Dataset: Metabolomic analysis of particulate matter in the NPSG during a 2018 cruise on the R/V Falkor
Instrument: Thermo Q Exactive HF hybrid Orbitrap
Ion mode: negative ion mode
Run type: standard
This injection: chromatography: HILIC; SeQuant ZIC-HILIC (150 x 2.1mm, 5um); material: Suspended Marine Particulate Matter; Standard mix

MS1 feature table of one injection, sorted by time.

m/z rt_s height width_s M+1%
154.017 568 2.1e5 18 -
116.917 568 1.4e5 23 -
135.883 569 1.9e5 29 -
126.903 570 5.5e5 35 -
320.732 571 6.9e5 8 -
318.735 571 5.0e5 28 -
322.729 571 5.0e5 9 32
214.859 571 3.8e5 35 -
92.024 571 3.4e5 5 -
230.803 571 3.2e5 32 22
122.035 571 2.4e5 5 -
107.043 571 2.0e5 8 -
187.883 571 1.8e5 33 -
108.019 571 1.1e5 10 -
186.882 572 7.0e5 34 -
60.983 572 4.2e5 18 -
316.738 572 2.1e5 6 -
216.856 572 2.1e5 33 -
171.914 572 1.4e5 48 -
215.860 572 1.1e5 35 -
168.916 573 6.4e5 43 -
208.843 573 6.3e5 11 24
204.848 573 6.1e5 34 -
135.029 573 3.4e5 18 -
207.846 573 2.4e5 18 -
189.880 573 2.0e5 31 -
192.874 573 1.1e5 20 -
205.849 573 1.6e5 9 -
184.894 573 1.6e5 40 -
110.933 573 1.4e5 56 -
108.936 574 4.0e5 50 -
61.001 575 3.1e5 3 -
151.950 575 1.7e5 16 -
246.871 575 1.2e5 10 -
327.120 576 4.0e5 12 26
228.904 576 1.9e5 12 -
96.953 578 1.4e5 26 -
74.961 578 1.2e5 13 -
93.960 579 4.0e5 53 -
226.907 579 1.4e5 15 -
152.947 580 3.7e5 15 -
150.950 581 6.5e5 16 -
245.043 581 6.0e5 11 -
210.938 581 1.9e5 10 -
61.017 582 6.1e5 8 -
169.833 582 5.2e5 10 -
197.808 582 3.9e5 11 -
195.810 582 2.9e5 8 -
60.967 582 2.5e5 7 -
199.805 582 2.3e5 10 -
171.831 582 2.2e5 8 -
166.927 582 1.7e5 15 -
203.056 582 1.4e5 14 -
167.836 583 3.8e5 13 -
263.114 583 1.9e5 33 -
208.941 583 1.5e5 8 -
123.901 584 2.5e5 9 -
176.825 584 1.7e5 11 -
237.124 584 1.1e5 28 -
91.029 584 5.9e5 9 -
145.051 584 5.8e5 5 -
60.870 584 5.0e5 12 -
120.056 584 4.3e5 4 -
163.062 584 4.1e5 5 -
171.067 584 3.7e5 4 -
131.035 584 3.5e5 4 -
133.051 584 3.4e5 4 -
130.040 584 3.3e5 6 -
124.051 584 2.3e5 19 -
186.078 584 2.2e5 5 -
162.067 584 2.1e5 5 -
90.009 584 1.9e5 9 -
125.035 584 1.6e5 4 -
160.061 584 1.1e5 8 -
111.055 584 1.1e5 15 -
227.300 585 1.2e5 12 -
157.123 586 4.2e5 280 -
60.947 587 1.6e5 13 -
61.002 588 5.2e5 6 -
171.138 588 1.8e5 13 -
333.156 588 1.0e5 14 -
217.072 588 1.0e5 14 -
129.055 589 2.4e5 75 -
61.008 589 1.4e5 22 -
166.054 590 2.5e5 50 -
312.131 590 1.9e5 16 -
165.040 590 1.1e5 12 -
346.872 591 7.7e5 13 -
123.901 591 6.9e5 21 -
348.870 591 6.2e5 9 -
125.899 591 2.6e5 22 -
173.082 591 2.3e5 44 -
78.918 591 2.2e5 17 -
217.108 591 1.6e5 13 -
99.019 591 1.6e5 17 -
135.970 591 1.5e5 35 -
213.149 591 1.4e5 50 -
72.992 591 1.3e5 9 -
273.099 591 1.2e5 13 -
273.135 591 1.1e5 9 -
